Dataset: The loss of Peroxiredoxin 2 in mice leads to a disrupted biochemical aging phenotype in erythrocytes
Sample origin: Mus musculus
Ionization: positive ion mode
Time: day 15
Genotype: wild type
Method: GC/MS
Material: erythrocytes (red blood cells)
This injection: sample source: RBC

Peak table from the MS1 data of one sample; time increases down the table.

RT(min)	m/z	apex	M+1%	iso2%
8.08	208.1	1.8e5	-	-
8.08	298.1	1.4e5	-	-
8.08	178.1	9.8e4	-	-
8.08	149.0	9.3e4	-	-
8.08	129.9	7.5e4	-	-
8.08	135.3	6.1e4	-	-
8.08	104.0	1.7e5	-	-
8.08	193.1	1.5e5	-	-
8.08	59.1	1.2e5	-	-
8.08	145.7	1.1e5	-	-
8.08	76.1	1.0e5	-	-
8.08	192.3	7.4e4	-	-
8.08	91.1	6.8e4	-	-
8.08	86.2	5.9e4	-	-
8.09	103.1	8.6e4	-	-
8.10	55.2	6.4e4	-	-
8.12	188.2	6.0e4	-	-
8.12	218.2	8.1e4	-	-
8.13	209.1	7.1e4	-	-
8.13	281.2	1.1e5	-	-
8.14	206.3	7.6e4	-	-
8.14	205.4	6.6e4	-	-
8.14	282.0	6.2e4	-	-
8.15	96.2	8.2e4	-	-
8.15	58.1	9.6e4	-	-
8.15	258.2	2.6e5	26	21
8.15	148.0	2.2e5	-	-
8.15	133.1	1.7e5	-	-
8.15	55.1	1.0e5	-	-
8.15	131.1	8.7e4	-	-
8.15	121.6	6.4e4	-	-
8.15	84.1	6.4e4	-	-
8.16	206.6	1.5e5	-	-
8.16	154.3	1.2e5	-	-
8.16	146.1	1.2e5	-	-
8.16	59.2	1.1e5	-	-
8.16	149.2	9.0e4	16	26
8.16	71.1	8.5e4	-	-
8.16	66.1	8.4e4	-	-
8.16	70.1	7.8e4	-	-
8.16	57.5	6.0e4	-	-
8.16	72.1	2.2e5	-	-
8.17	145.5	7.0e4	-	-
8.17	231.2	8.8e4	-	-
8.18	140.2	7.9e4	-	-
8.18	221.3	8.0e4	-	-
8.20	149.1	6.0e4	-	-
8.22	280.7	6.1e4	-	-
8.22	314.2	1.5e5	32	26
8.22	69.0	9.4e4	-	-
8.23	99.9	8.0e4	-	-
8.23	171.0	8.3e4	-	-
8.25	148.2	9.6e4	-	-
8.25	77.3	6.6e4	-	-
8.26	190.7	7.6e4	-	-
8.27	282.3	7.3e4	-	-
8.28	96.1	7.4e4	-	-
8.29	281.1	1.2e5	-	-
8.30	221.1	9.8e4	-	-
8.30	193.0	6.4e4	-	-
8.30	295.1	6.3e4	-	-
8.30	263.3	1.8e5	20	-
8.31	133.3	7.9e4	-	-
8.31	206.4	7.6e4	-	-
8.31	86.1	6.0e4	-	-
8.32	209.2	8.8e4	-	-
8.32	72.2	9.3e4	-	-
8.32	193.1	7.8e4	-	-
8.32	191.1	7.4e4	-	-
8.34	96.1	8.7e4	-	-
8.35	74.7	9.8e4	-	-
8.37	146.5	7.6e4	-	-
8.38	205.2	6.3e4	-	-
8.39	59.1	6.5e4	-	-
8.39	115.2	1.3e5	-	-
8.39	329.4	5.9e4	-	-
8.40	115.1	1.4e5	-	-
8.40	143.3	6.6e4	-	-
8.42	133.0	6.1e4	-	-
8.42	86.2	6.0e4	-	-
8.42	69.0	9.2e4	-	-
8.44	209.1	9.0e4	-	-
8.48	206.3	6.9e4	-	-
8.48	260.3	1.4e5	17	-
8.48	74.4	8.1e4	-	-
8.48	72.1	7.6e4	-	-
8.49	74.0	6.0e4	-	-
8.50	59.2	7.3e4	-	-
8.50	146.1	7.5e4	-	-
8.50	133.3	5.9e4	-	-
8.51	149.1	6.2e4	-	-
8.52	146.6	1.6e5	-	-
8.53	206.5	1.3e5	-	-
8.53	191.1	6.6e4	-	-
8.54	68.9	9.6e4	-	-
8.54	72.1	9.2e4	-	-
8.56	146.8	2.1e5	-	-
8.57	65.8	6.9e4	-	-
8.58	206.7	2.6e5	-	-
8.59	72.4	8.9e4	-	-
